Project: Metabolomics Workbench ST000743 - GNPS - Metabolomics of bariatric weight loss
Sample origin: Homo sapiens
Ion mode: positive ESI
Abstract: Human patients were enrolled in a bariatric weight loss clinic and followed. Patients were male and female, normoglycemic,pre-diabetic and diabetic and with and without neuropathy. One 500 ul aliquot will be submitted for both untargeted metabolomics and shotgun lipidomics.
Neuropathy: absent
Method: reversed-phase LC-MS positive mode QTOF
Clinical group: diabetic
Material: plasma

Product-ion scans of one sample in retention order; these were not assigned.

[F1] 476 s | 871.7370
1. 184.0724 <13>
2. 811.6615 <2>
3. 812.5646 <1>
4. 813.6840 <100>
5. 871.7325 <19>

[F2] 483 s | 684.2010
1. 147.0665 <1>
2. 207.0319 <2>
3. 221.0847 <4>
4. 267.0018 <1>
5. 281.0522 <2>
6. 295.1036 <1>
7. 324.9879 <1>
8. 341.0180 <12>
9. 355.0676 <9>
10. 400.9843 <2>
11. 429.0872 <20>
12. 474.9925 <1>
13. 667.4740 <1>
14. 684.2001 <100>

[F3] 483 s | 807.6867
1. 184.0732 <3>
2. 185.0751 <1>
3. 594.6207 <1>
4. 602.5324 <1>
5. 618.6101 <1>
6. 624.5051 <2>
7. 624.5635 <2>
8. 624.6252 <6>
9. 666.5809 <1>
10. 748.4996 <1>
11. 748.6205 <23>
12. 805.1028 <1>
13. 805.1422 <1>
14. 807.6874 <100>

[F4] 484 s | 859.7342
1. 184.0735 <15>
2. 801.6821 <100>
3. 859.7249 <31>

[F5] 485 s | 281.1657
1. 65.0402 <1>
2. 121.0290 <4>
3. 122.0321 <4>
4. 123.0337 <4>
5. 149.0230 <55>
6. 150.0260 <79>
7. 151.0283 <100>
8. 205.0846 <4>
9. 206.0905 <8>
10. 207.0920 <16>
11. 281.1658 <21>

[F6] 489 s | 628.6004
1. 262.2534 <11>
2. 264.2664 <12>
3. 280.2580 <2>
4. 282.2750 <2>
5. 340.2858 <2>
6. 411.3485 <12>
7. 439.3764 <5>
8. 467.4016 <2>
9. 593.5498 <4>
10. 610.5805 <1>
11. 610.6003 <3>
12. 611.3710 <1>
13. 611.5391 <2>
14. 628.5961 <100>

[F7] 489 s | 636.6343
1. 59.0615 <7>
2. 252.2697 <7>
3. 264.2657 <28>
4. 337.2708 <5>
5. 339.2841 <7>
6. 588.6360 <3>
7. 600.6030 <5>
8. 600.6169 <5>
9. 601.4944 <3>
10. 601.5243 <5>
11. 601.5854 <3>
12. 618.5950 <23>
13. 618.6196 <58>
14. 636.6379 <100>

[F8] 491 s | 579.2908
1. 301.1411 <100>
2. 579.2921 <18>

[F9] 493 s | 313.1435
1. 91.0566 <86>
2. 91.0845 <3>
3. 121.0243 <1>
4. 149.0228 <100>
5. 170.0755 <1>
6. 205.0875 <30>
7. 239.0757 <16>
8. 254.1586 <7>
9. 269.0422 <2>

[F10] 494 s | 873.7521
1. 184.0735 <15>
2. 815.6973 <100>
3. 873.7521 <16>

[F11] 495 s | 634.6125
1. 236.2346 <1>
2. 238.2507 <2>
3. 250.2510 <23>
4. 262.2589 <4>
5. 264.2701 <5>
6. 268.2638 <5>
7. 586.5823 <2>
8. 598.5871 <9>
9. 598.6257 <2>
10. 616.5971 <100>
11. 617.4113 <2>
12. 634.6168 <31>

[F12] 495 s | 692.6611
1. 59.0631 <7>
2. 88.1169 <2>
3. 301.1433 <20>
4. 302.1416 <11>
5. 413.2625 <43>
6. 414.2690 <72>
7. 616.6218 <2>
8. 657.5657 <7>
9. 674.6644 <2>
10. 675.6198 <2>
11. 675.6546 <2>
12. 692.6654 <100>

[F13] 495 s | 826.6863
1. 184.0728 <35>
2. 614.6221 <2>
3. 632.6304 <1>
4. 654.6208 <14>
5. 766.5776 <1>
6. 767.6068 <2>
7. 768.5737 <4>
8. 778.5999 <22>
9. 779.6099 <1>
10. 815.6968 <100>
11. 815.7683 <1>
12. 816.7072 <5>
13. 816.7476 <2>

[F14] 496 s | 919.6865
1. 654.5989 <2>
2. 654.6280 <4>
3. 778.5599 <1>
4. 778.6099 <16>
5. 788.6071 <1>
6. 837.6800 <85>
7. 859.6763 <1>
8. 919.6823 <100>

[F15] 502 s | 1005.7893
1. 280.2643 <5>
2. 282.2797 <27>
3. 308.2957 <29>
4. 583.5106 <16>
5. 609.5180 <17>
6. 702.5347 <3>
7. 748.5331 <8>
8. 837.7060 <3>
9. 838.6642 <4>
10. 900.6813 <2>
11. 904.7268 <3>
12. 945.6240 <3>
13. 988.7740 <100>
14. 1005.7873 <81>

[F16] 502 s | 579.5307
1. 300.1913 <2>
2. 301.1414 <100>
3. 579.5350 <69>

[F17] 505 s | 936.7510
1. 184.0723 <6>
2. 838.6861 <1>
3. 851.6923 <4>
4. 878.6969 <100>
5. 936.7484 <26>

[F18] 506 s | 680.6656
1. 59.0630 <14>
2. 264.2686 <1>
3. 439.2022 <2>
4. 495.2619 <9>
5. 551.3259 <10>
6. 604.6005 <4>
7. 607.3889 <13>
8. 622.6044 <1>
9. 662.6427 <1>
10. 663.4516 <43>
11. 678.4935 <1>
12. 680.6644 <100>

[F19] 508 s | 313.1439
1. 57.0706 <3>
2. 91.0527 <90>
3. 128.0346 <4>
4. 149.0231 <100>
5. 205.0827 <21>
6. 210.9235 <1>
7. 210.9901 <2>
8. 239.0643 <4>
9. 255.1122 <4>
10. 295.2263 <6>
11. 295.2378 <7>
12. 296.1795 <6>
13. 296.2329 <6>

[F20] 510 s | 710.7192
1. 88.1133 <14>
2. 604.5844 <5>
3. 604.6202 <6>
4. 605.5804 <3>
5. 605.6138 <12>
6. 622.5916 <4>
7. 622.6321 <2>
8. 623.5956 <4>
9. 628.6301 <2>
10. 654.6219 <3>
11. 675.5234 <2>
12. 675.5959 <2>
13. 693.4860 <2>
14. 710.7184 <100>

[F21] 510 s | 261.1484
1. 98.9768 <100>
2. 99.9750 <48>
3. 140.0037 <30>
4. 141.0041 <15>
5. 159.0305 <32>
6. 184.0552 <26>
7. 243.1226 <20>
8. 243.1589 <10>

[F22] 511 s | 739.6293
1. 59.0636 <6>
2. 88.1123 <1>
3. 282.2799 <4>
4. 306.2791 <1>
5. 413.2533 <1>
6. 556.5139 <1>
7. 606.6161 <1>
8. 630.6133 <1>
9. 680.4755 <1>
10. 680.5031 <4>
11. 704.5764 <5>
12. 704.6926 <2>
13. 739.6306 <100>

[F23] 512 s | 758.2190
1. 147.0644 <1>
2. 184.0729 <15>
3. 207.0323 <1>
4. 221.0853 <3>
5. 281.0512 <11>
6. 282.2805 <1>
7. 295.1050 <1>
8. 326.9641 <1>
9. 341.0179 <5>
10. 355.0679 <4>
11. 415.0359 <4>
12. 429.0881 <7>
13. 503.1060 <10>
14. 758.2198 <100>

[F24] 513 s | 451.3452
1. 59.0628 <47>
2. 60.0670 <13>
3. 60.0845 <4>
4. 88.1098 <3>
5. 102.1255 <9>
6. 102.1357 <3>
7. 416.3401 <9>
8. 433.3227 <3>
9. 451.3462 <100>

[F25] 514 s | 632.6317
1. 262.2501 <2>
2. 263.2544 <2>
3. 264.2595 <1>
4. 266.2835 <16>
5. 268.2974 <1>
6. 284.2941 <3>
7. 349.3489 <1>
8. 366.3748 <2>
9. 614.6182 <27>
10. 632.6320 <100>

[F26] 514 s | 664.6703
1. 59.0631 <9>
2. 278.2829 <2>
3. 279.2911 <2>
4. 440.2018 <3>
5. 495.2691 <3>
6. 496.2657 <8>
7. 551.3264 <3>
8. 552.3290 <10>
9. 606.6244 <1>
10. 608.3898 <13>
11. 629.5452 <1>
12. 646.6396 <19>
13. 662.5390 <1>
14. 664.6689 <100>

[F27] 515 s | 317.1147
1. 88.1143 <4>
2. 256.9597 <15>
3. 282.2384 <4>
4. 317.1121 <100>

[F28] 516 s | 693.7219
1. 88.1126 <61>
2. 301.1400 <22>
3. 302.1449 <31>
4. 413.2713 <35>
5. 414.2679 <100>
6. 415.2736 <68>
7. 588.6101 <10>
8. 606.6199 <33>
9. 630.6050 <9>
10. 630.6246 <18>
11. 658.5584 <18>
12. 658.5869 <16>
13. 675.6275 <23>
14. 675.6593 <22>

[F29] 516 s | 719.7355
1. 88.1124 <20>
2. 184.0755 <2>
3. 282.2772 <2>
4. 339.2850 <3>
5. 340.2898 <5>
6. 441.2983 <1>
7. 493.8395 <1>
8. 632.6284 <6>
9. 632.6567 <5>
10. 659.6083 <3>
11. 661.5504 <1>
12. 683.6771 <2>
13. 701.5192 <1>
14. 719.7384 <100>

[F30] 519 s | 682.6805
1. 59.0650 <6>
2. 496.2598 <4>
3. 496.2861 <6>
4. 497.2760 <13>
5. 552.3261 <9>
6. 553.3401 <11>
7. 608.3685 <8>
8. 609.4041 <28>
9. 619.6117 <5>
10. 619.6307 <12>
11. 637.6271 <9>
12. 647.6029 <3>
13. 665.4571 <87>
14. 682.6829 <100>

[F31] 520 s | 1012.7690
1. 402.2364 <9>
2. 633.5129 <3>
3. 633.5520 <3>
4. 703.4573 <4>
5. 731.4695 <4>
6. 731.4953 <5>
7. 734.6033 <2>
8. 838.6794 <3>
9. 842.6285 <3>
10. 951.6454 <2>
11. 952.7156 <2>
12. 995.7885 <1>
13. 995.8254 <2>
14. 1012.7652 <100>

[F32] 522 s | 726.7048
1. 59.0620 <4>
2. 88.1125 <4>
3. 308.3029 <2>
4. 310.3075 <8>
5. 369.3542 <2>
6. 413.2659 <4>
7. 523.4739 <2>
8. 543.4841 <2>
9. 638.6274 <5>
10. 667.4956 <8>
11. 668.6199 <2>
12. 685.4340 <37>
13. 691.6270 <4>
14. 726.7065 <100>

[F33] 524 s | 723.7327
1. 59.0625 <7>
2. 88.1132 <11>
3. 439.1975 <2>
4. 495.2647 <9>
5. 540.4646 <2>
6. 551.3306 <15>
7. 607.3891 <24>
8. 608.5767 <3>
9. 618.6172 <5>
10. 636.6255 <6>
11. 663.4553 <95>
12. 664.4576 <5>
13. 706.5004 <27>
14. 723.7249 <100>

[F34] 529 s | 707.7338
1. 88.1126 <20>
2. 317.1212 <5>
3. 337.2686 <3>
4. 429.2371 <17>
5. 620.6281 <9>
6. 630.5348 <5>
7. 648.5609 <3>
8. 672.6064 <5>
9. 672.6511 <3>
10. 689.6667 <4>
11. 690.6455 <6>
12. 690.7040 <5>
13. 690.7330 <4>
14. 707.7365 <100>

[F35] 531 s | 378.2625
1. 100.1118 <90>
2. 235.0698 <14>
3. 378.2661 <100>

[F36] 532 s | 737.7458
1. 88.1134 <26>
2. 264.2682 <3>
3. 614.6242 <1>
4. 632.6321 <19>
5. 650.6415 <8>
6. 702.5800 <1>
7. 737.7473 <100>

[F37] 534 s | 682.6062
1. 367.3261 <13>
2. 367.3457 <11>
3. 385.3329 <11>
4. 385.3528 <30>
5. 409.3265 <8>
6. 523.4712 <11>
7. 553.3202 <10>
8. 609.3849 <9>
9. 609.4076 <15>
10. 647.6099 <9>
11. 664.6437 <10>
12. 664.6715 <24>
13. 665.4581 <100>
14. 682.6129 <60>

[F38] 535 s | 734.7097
1. 59.0628 <4>
2. 184.0709 <10>
3. 435.3390 <4>
4. 437.3623 <8>
5. 573.4958 <4>
6. 601.5151 <7>
7. 615.6194 <4>
8. 632.6326 <2>
9. 633.6413 <14>
10. 658.6528 <3>
11. 674.6259 <2>
12. 674.6531 <3>
13. 717.6083 <2>
14. 734.7086 <100>

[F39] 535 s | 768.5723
1. 118.1222 <2>
2. 119.0273 <3>
3. 184.0723 <6>
4. 310.3103 <57>
5. 311.3157 <1>
6. 361.2751 <32>
7. 467.3661 <1>
8. 579.5356 <1>
9. 627.5411 <2>
10. 710.3826 <1>
11. 710.4016 <1>
12. 750.5569 <6>
13. 751.5499 <3>
14. 768.5673 <100>

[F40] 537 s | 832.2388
1. 221.0830 <4>
2. 266.9973 <1>
3. 281.0513 <6>
4. 341.0154 <2>
5. 355.0698 <19>
6. 400.9821 <1>
7. 415.0346 <2>
8. 429.0861 <3>
9. 503.1056 <3>
10. 577.1237 <2>
11. 649.5111 <2>
12. 773.5035 <2>
13. 815.2187 <1>
14. 832.2394 <100>

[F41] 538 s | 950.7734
1. 301.1365 <3>
2. 560.5257 <1>
3. 672.6234 <81>
4. 865.6721 <1>
5. 890.5486 <1>
6. 890.5991 <2>
7. 921.0900 <2>
8. 950.7620 <100>

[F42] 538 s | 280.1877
1. 93.0349 <1>
2. 121.0287 <5>
3. 122.0313 <4>
4. 149.0235 <100>
5. 150.0265 <100>
6. 205.0853 <7>
7. 206.0889 <16>

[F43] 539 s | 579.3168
1. 301.1407 <100>

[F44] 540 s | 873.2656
1. 59.0633 <3>
2. 184.0731 <16>
3. 185.0728 <3>
4. 575.5275 <9>
5. 687.6432 <1>
6. 786.5956 <25>
7. 795.6733 <1>
8. 813.4141 <1>
9. 813.5500 <1>
10. 813.5899 <2>
11. 813.6337 <2>
12. 814.5536 <2>
13. 856.4984 <1>
14. 873.2591 <100>

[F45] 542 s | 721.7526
1. 59.0624 <21>
2. 88.1130 <20>
3. 397.2736 <18>
4. 451.2158 <3>
5. 580.5383 <11>
6. 580.5590 <3>
7. 634.6658 <7>
8. 686.5933 <4>
9. 686.6232 <6>
10. 721.7520 <100>

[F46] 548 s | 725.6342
1. 59.0629 <7>
2. 335.1292 <3>
3. 362.2814 <1>
4. 413.2693 <2>
5. 425.3847 <2>
6. 542.4917 <6>
7. 609.3970 <4>
8. 665.4587 <12>
9. 666.4830 <11>
10. 690.6204 <2>
11. 707.7162 <1>
12. 708.6354 <3>
13. 708.6898 <2>
14. 725.6306 <100>

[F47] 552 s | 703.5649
1. 184.0735 <16>
2. 343.2639 <1>
3. 344.2692 <1>
4. 344.2779 <1>
5. 347.2492 <1>
6. 605.4946 <1>
7. 615.4673 <2>
8. 615.5039 <1>
9. 615.5688 <1>
10. 640.6122 <1>
11. 680.6163 <4>
12. 685.5294 <1>
13. 701.3574 <1>
14. 703.5679 <100>

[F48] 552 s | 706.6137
1. 184.0709 <5>
2. 367.3309 <15>
3. 367.3466 <8>
4. 369.3517 <52>
5. 385.3492 <4>
6. 629.5303 <4>
7. 641.6377 <6>
8. 647.5449 <3>
9. 671.5809 <16>
10. 671.6581 <3>
11. 686.6290 <2>
12. 688.6738 <12>
13. 689.7054 <7>
14. 706.6071 <100>

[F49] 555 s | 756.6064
1. 184.0753 <1>
2. 337.2408 <14>
3. 355.2494 <1>
4. 397.2911 <2>
5. 398.2849 <1>
6. 416.3113 <1>
7. 696.5871 <24>
8. 697.5827 <1>
9. 756.6062 <100>

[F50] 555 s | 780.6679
1. 184.0737 <12>
2. 474.3314 <12>
3. 475.3290 <21>
4. 549.5001 <15>
5. 551.5024 <16>
6. 577.5207 <40>
7. 597.4822 <24>
8. 679.6127 <15>
9. 693.5839 <15>
10. 721.4814 <53>
11. 727.6219 <24>
12. 745.6315 <100>
13. 763.6305 <34>
14. 780.6724 <86>

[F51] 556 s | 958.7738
1. 301.1399 <24>
2. 663.4541 <4>
3. 680.6209 <100>
4. 958.7739 <57>

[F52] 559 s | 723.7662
1. 59.0637 <5>
2. 88.1128 <19>
3. 495.2632 <7>
4. 551.3224 <14>
5. 607.3877 <15>
6. 636.6602 <10>
7. 636.6836 <6>
8. 663.4504 <66>
9. 663.5621 <4>
10. 664.4785 <4>
11. 688.6069 <5>
12. 688.6383 <13>
13. 706.5013 <9>
14. 723.7659 <100>

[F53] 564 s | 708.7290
1. 59.0634 <9>
2. 88.1109 <3>
3. 369.3513 <3>
4. 407.3498 <2>
5. 407.3868 <2>
6. 411.3562 <3>
7. 429.2486 <3>
8. 673.6013 <4>
9. 673.6371 <6>
10. 673.6674 <3>
11. 691.5142 <2>
12. 691.5439 <2>
13. 691.6960 <5>
14. 708.7278 <100>

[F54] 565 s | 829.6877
1. 59.0621 <2>
2. 184.0716 <4>
3. 531.5051 <1>
4. 549.3986 <1>
5. 573.4152 <1>
6. 575.5109 <1>
7. 646.4830 <1>
8. 811.7490 <3>
9. 812.6572 <2>
10. 829.6971 <100>

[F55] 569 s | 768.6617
1. 135.1137 <2>
2. 151.0751 <5>
3. 184.0722 <7>
4. 191.1063 <3>
5. 310.3109 <2>
6. 327.3068 <2>
7. 397.2986 <4>
8. 397.3914 <2>
9. 579.5369 <3>
10. 627.5170 <2>
11. 708.6752 <2>
12. 751.6299 <12>
13. 751.6808 <3>
14. 768.6539 <100>

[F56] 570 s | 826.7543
1. 339.2868 <3>
2. 505.4208 <16>
3. 522.5212 <25>
4. 527.4116 <5>
5. 528.5148 <3>
6. 540.5250 <4>
7. 540.5488 <3>
8. 566.5384 <3>
9. 569.4655 <3>
10. 625.5174 <16>
11. 744.6266 <3>
12. 808.7451 <15>
13. 809.6570 <9>
14. 826.7509 <100>

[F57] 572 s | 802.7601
1. 184.0744 <4>
2. 284.2939 <2>
3. 503.4095 <3>
4. 505.4199 <4>
5. 520.5103 <11>
6. 522.5254 <22>
7. 538.5156 <4>
8. 540.5345 <6>
9. 546.5228 <3>
10. 564.5266 <2>
11. 573.4928 <3>
12. 601.5192 <9>
13. 784.7495 <16>
14. 802.7635 <100>

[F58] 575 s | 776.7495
1. 236.2367 <2>
2. 264.2684 <16>
3. 477.3831 <2>
4. 479.4270 <2>
5. 502.4955 <16>
6. 512.5038 <2>
7. 520.5081 <7>
8. 522.5146 <4>
9. 549.4907 <3>
10. 575.5001 <12>
11. 716.4683 <2>
12. 758.7326 <100>
13. 759.7441 <2>
14. 776.7495 <67>

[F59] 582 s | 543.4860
1. 95.0900 <43>
2. 119.0828 <27>
3. 121.1035 <100>
4. 169.0996 <24>
5. 173.1300 <25>
6. 203.1772 <36>
7. 215.1852 <92>
8. 227.1811 <43>
9. 254.0462 <40>
10. 255.2027 <30>
11. 325.2875 <34>
12. 478.2956 <41>
13. 508.3272 <96>
14. 508.3509 <71>

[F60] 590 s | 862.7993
1. 88.1134 <4>
2. 313.2730 <4>
3. 339.2878 <3>
4. 545.4541 <3>
5. 547.4740 <3>
6. 549.4872 <27>
7. 551.5021 <13>
8. 563.4632 <3>
9. 565.4736 <2>
10. 575.5005 <97>
11. 577.5180 <100>
12. 589.4838 <10>
13. 603.5295 <27>
14. 845.7234 <15>

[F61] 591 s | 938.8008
1. 88.1126 <19>
2. 339.2922 <8>
3. 549.4835 <6>
4. 601.5178 <15>
5. 603.5326 <21>
6. 615.5037 <7>
7. 617.5102 <16>
8. 623.4996 <51>
9. 625.5186 <73>
10. 627.5344 <100>
11. 629.5448 <7>
12. 639.5058 <6>
13. 651.5385 <6>
14. 921.7402 <52>

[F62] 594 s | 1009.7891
1. 59.0648 <3>
2. 88.1118 <1>
3. 645.5123 <1>
4. 646.4911 <2>
5. 849.6676 <1>
6. 851.6871 <1>
7. 924.7170 <15>
8. 927.7346 <1>
9. 949.7209 <68>
10. 951.7253 <47>
11. 965.6963 <3>
12. 992.8141 <1>
13. 1006.4781 <2>
14. 1009.7983 <100>

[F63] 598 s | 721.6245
1. 59.0629 <5>
2. 269.2280 <2>
3. 287.2365 <3>
4. 288.2393 <2>
5. 369.3463 <1>
6. 417.3719 <2>
7. 418.3814 <3>
8. 438.3089 <2>
9. 580.5283 <3>
10. 639.5145 <2>
11. 689.5930 <2>
12. 704.6083 <23>
13. 704.7283 <3>
14. 721.6247 <100>

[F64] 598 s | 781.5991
1. 184.0762 <3>
2. 197.0795 <11>
3. 482.4428 <3>
4. 507.4452 <3>
5. 508.4524 <8>
6. 510.4585 <7>
7. 522.4542 <7>
8. 524.4788 <4>
9. 538.5040 <4>
10. 598.4883 <6>
11. 722.4656 <4>
12. 746.6191 <4>
13. 763.6008 <4>
14. 781.6053 <100>

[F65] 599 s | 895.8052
1. 549.4875 <22>
2. 550.4903 <36>
3. 573.4873 <59>
4. 574.4905 <100>
5. 575.5027 <32>
6. 576.5059 <54>
7. 598.4900 <26>
8. 599.5010 <17>
9. 600.5058 <32>
10. 621.4886 <15>
11. 622.4911 <36>
12. 623.5002 <14>
13. 624.5056 <30>
14. 878.7309 <75>

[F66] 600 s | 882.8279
1. 287.2379 <7>
2. 561.4866 <100>
3. 563.5050 <16>
4. 573.4886 <5>
5. 583.4716 <5>
6. 584.5750 <8>
7. 585.4822 <22>
8. 587.5037 <7>
9. 597.4854 <9>
10. 611.4995 <6>
11. 623.5016 <24>
12. 625.5186 <9>
13. 864.8123 <49>
14. 865.7241 <37>

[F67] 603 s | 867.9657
1. 521.4557 <40>
2. 547.4667 <53>
3. 549.4828 <68>
4. 563.7996 <59>
5. 564.7979 <100>
6. 565.8142 <35>
7. 577.5081 <46>
8. 579.5075 <26>
9. 579.5199 <30>
10. 579.5363 <63>
11. 580.5269 <81>
12. 594.5035 <27>
13. 611.8842 <43>
14. 850.7430 <36>

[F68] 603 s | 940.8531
1. 88.1137 <74>
2. 339.2898 <8>
3. 549.4877 <5>
4. 599.5061 <7>
5. 601.5142 <6>
6. 603.5328 <22>
7. 617.5096 <4>
8. 619.5244 <13>
9. 625.5171 <100>
10. 627.5309 <34>
11. 629.5486 <61>
12. 631.5651 <5>
13. 641.5132 <5>
14. 923.7691 <30>

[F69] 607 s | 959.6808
1. 612.4959 <1>
2. 613.5131 <1>
3. 613.6172 <1>
4. 614.5188 <1>
5. 637.5145 <1>
6. 638.5264 <1>
7. 852.7165 <1>
8. 877.7199 <11>
9. 901.7231 <56>
10. 915.6880 <1>
11. 941.8496 <11>
12. 942.7632 <1>
13. 951.7333 <2>
14. 959.6833 <100>

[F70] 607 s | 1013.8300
1. 59.0632 <2>
2. 851.7020 <1>
3. 852.7103 <1>
4. 901.6994 <1>
5. 908.8320 <1>
6. 928.7418 <22>
7. 953.6779 <2>
8. 953.7239 <7>
9. 953.7797 <1>
10. 954.6983 <2>
11. 955.7292 <2>
12. 996.7856 <1>
13. 996.8340 <1>
14. 1013.8204 <100>

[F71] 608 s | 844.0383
1. 263.2577 <12>
2. 523.4763 <16>
3. 545.4440 <39>
4. 546.5580 <17>
5. 549.4960 <22>
6. 573.4811 <52>
7. 577.5129 <100>
8. 577.5360 <28>
9. 586.5883 <12>
10. 599.4946 <23>
11. 605.5540 <24>
12. 807.8178 <14>
13. 825.8558 <28>
14. 826.8024 <28>

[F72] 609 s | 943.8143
1. 88.1133 <100>
2. 89.0722 <4>
3. 89.1164 <11>
4. 600.5044 <2>
5. 601.5164 <2>
6. 602.5201 <2>
7. 630.5587 <2>
8. 855.7483 <2>
9. 877.7251 <7>
10. 884.7696 <2>
11. 926.7933 <5>
12. 940.6839 <2>
13. 940.8237 <3>

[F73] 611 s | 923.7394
1. 339.2886 <12>
2. 575.5030 <18>
3. 576.5058 <30>
4. 600.5059 <12>
5. 601.5177 <69>
6. 602.5206 <100>
7. 603.5328 <13>
8. 604.5360 <24>
9. 623.5023 <26>
10. 624.5057 <49>
11. 625.5186 <22>
12. 626.5209 <45>
13. 650.5204 <13>
14. 906.7632 <74>

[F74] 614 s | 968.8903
1. 88.1135 <100>
2. 577.5117 <6>
3. 599.4998 <4>
4. 625.5164 <4>
5. 627.5164 <4>
6. 892.8334 <4>

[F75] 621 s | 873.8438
1. 551.5022 <41>
2. 552.5063 <62>
3. 574.4905 <18>
4. 575.5001 <100>
5. 576.5032 <45>
6. 577.5143 <83>
7. 578.5253 <14>
8. 599.4990 <26>
9. 600.5045 <59>
10. 601.5173 <95>
11. 602.5261 <11>
12. 603.5335 <13>
13. 856.7458 <39>
14. 857.7548 <17>

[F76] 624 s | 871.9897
1. 264.2645 <48>
2. 550.4883 <27>
3. 572.4730 <34>
4. 572.5905 <75>
5. 575.5075 <38>
6. 576.5135 <48>
7. 598.4811 <56>
8. 598.5850 <37>
9. 601.5192 <33>
10. 784.5883 <75>
11. 854.7479 <100>
12. 854.8508 <28>
13. 855.7347 <36>
14. 855.7527 <28>

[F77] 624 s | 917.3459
1. 610.8782 <2>
2. 610.9351 <1>
3. 611.8790 <26>
4. 612.8834 <99>
5. 613.8899 <78>
6. 614.8956 <19>
7. 615.8981 <2>
8. 914.4174 <3>
9. 917.3424 <100>

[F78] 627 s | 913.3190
1. 264.2687 <3>
2. 591.5320 <7>
3. 592.5369 <7>
4. 608.8597 <22>
5. 609.8657 <27>
6. 610.8713 <22>
7. 611.8783 <14>
8. 612.8827 <9>
9. 613.8875 <3>
10. 614.6221 <3>
11. 894.8644 <14>
12. 895.8667 <8>
13. 896.7756 <2>
14. 913.3204 <100>

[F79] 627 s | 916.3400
1. 609.8686 <1>
2. 610.8721 <6>
3. 611.8772 <49>
4. 612.8842 <46>
5. 613.8897 <19>
6. 614.8956 <2>
7. 913.4148 <1>
8. 916.3382 <100>

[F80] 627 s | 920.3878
1. 612.8975 <3>
2. 613.8922 <30>
3. 614.8963 <83>
4. 615.8988 <100>
5. 616.9014 <4>

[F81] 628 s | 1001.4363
1. 102.1289 <15>
2. 119.0266 <12>
3. 652.5638 <8>
4. 653.5388 <10>
5. 654.5350 <12>
6. 655.5543 <6>
7. 656.5552 <18>
8. 656.5798 <9>
9. 680.5659 <7>
10. 680.5835 <13>
11. 700.5182 <7>
12. 919.7516 <9>
13. 984.8245 <8>
14. 1001.4427 <100>

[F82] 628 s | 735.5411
1. 88.1132 <3>
2. 184.0729 <6>
3. 185.0753 <1>
4. 367.1681 <17>
5. 367.2098 <1>
6. 369.3524 <1>
7. 658.4145 <1>
8. 718.7343 <1>
9. 718.7589 <3>
10. 719.5574 <2>
11. 719.5790 <3>
12. 735.5314 <100>

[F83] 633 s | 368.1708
1. 88.1134 <100>
2. 89.1173 <43>
3. 90.1195 <15>
4. 90.9410 <1>
5. 145.1096 <2>
6. 146.1093 <2>
7. 148.1225 <2>
8. 199.9768 <2>
9. 215.1736 <1>
10. 259.2419 <5>
11. 323.3234 <5>
12. 351.2325 <4>
13. 351.2413 <3>

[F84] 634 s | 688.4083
1. 147.1103 <6>
2. 309.2478 <4>
3. 367.3320 <18>
4. 369.3485 <100>
5. 503.3080 <3>
6. 671.4976 <16>

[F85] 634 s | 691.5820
1. 135.1170 <2>
2. 147.1168 <3>
3. 161.1322 <3>
4. 175.1478 <2>
5. 215.1781 <1>
6. 233.2250 <2>
7. 243.2106 <2>
8. 244.2142 <1>
9. 257.2255 <1>
10. 259.2412 <2>
11. 287.2719 <1>
12. 369.3512 <81>
13. 370.3546 <100>
14. 674.5969 <4>

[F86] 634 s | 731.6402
1. 59.0634 <56>
2. 169.1572 <5>
3. 184.0710 <100>
4. 369.3553 <21>
5. 370.3629 <23>
6. 713.6115 <15>
7. 729.2719 <15>

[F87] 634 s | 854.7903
1. 552.4918 <3>
2. 552.5128 <3>
3. 553.5086 <12>
4. 554.5076 <9>
5. 555.5110 <6>
6. 577.5391 <1>
7. 578.5248 <6>
8. 579.5262 <14>
9. 580.5284 <19>
10. 581.5315 <12>
11. 582.5287 <1>
12. 583.5324 <1>
13. 608.5511 <2>
14. 854.7929 <100>

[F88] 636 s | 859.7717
1. 369.3528 <3>
2. 562.5213 <1>
3. 564.5156 <1>
4. 564.5400 <1>
5. 575.4947 <3>
6. 577.5192 <33>
7. 579.5339 <1>
8. 602.5187 <1>
9. 603.5309 <20>
10. 605.5339 <1>
11. 841.7464 <2>
12. 841.7768 <1>
13. 842.7760 <2>
14. 859.7725 <100>

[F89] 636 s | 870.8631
1. 264.2677 <13>
2. 266.2831 <1>
3. 392.3805 <1>
4. 549.5046 <1>
5. 573.4780 <1>
6. 575.5080 <1>
7. 586.5786 <1>
8. 588.5970 <2>
9. 597.5005 <1>
10. 599.5070 <1>
11. 599.5287 <1>
12. 614.5291 <1>
13. 614.6191 <15>
14. 870.8589 <100>

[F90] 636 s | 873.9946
1. 574.4860 <64>
2. 575.4862 <87>
3. 575.5126 <66>
4. 576.5097 <77>
5. 576.5372 <49>
6. 599.5095 <60>
7. 600.4935 <92>
8. 600.5180 <100>
9. 601.5428 <42>
10. 603.5170 <45>
11. 856.7211 <68>
12. 856.7613 <92>
13. 856.8176 <41>
14. 856.8709 <96>

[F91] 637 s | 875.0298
1. 245.2400 <2>
2. 263.2383 <3>
3. 265.2501 <2>
4. 337.2684 <2>
5. 339.2876 <2>
6. 573.4807 <2>
7. 575.5026 <95>
8. 576.5237 <2>
9. 577.5154 <88>
10. 578.5151 <3>
11. 579.5365 <2>
12. 601.5149 <100>
13. 603.5350 <12>
14. 857.7660 <9>
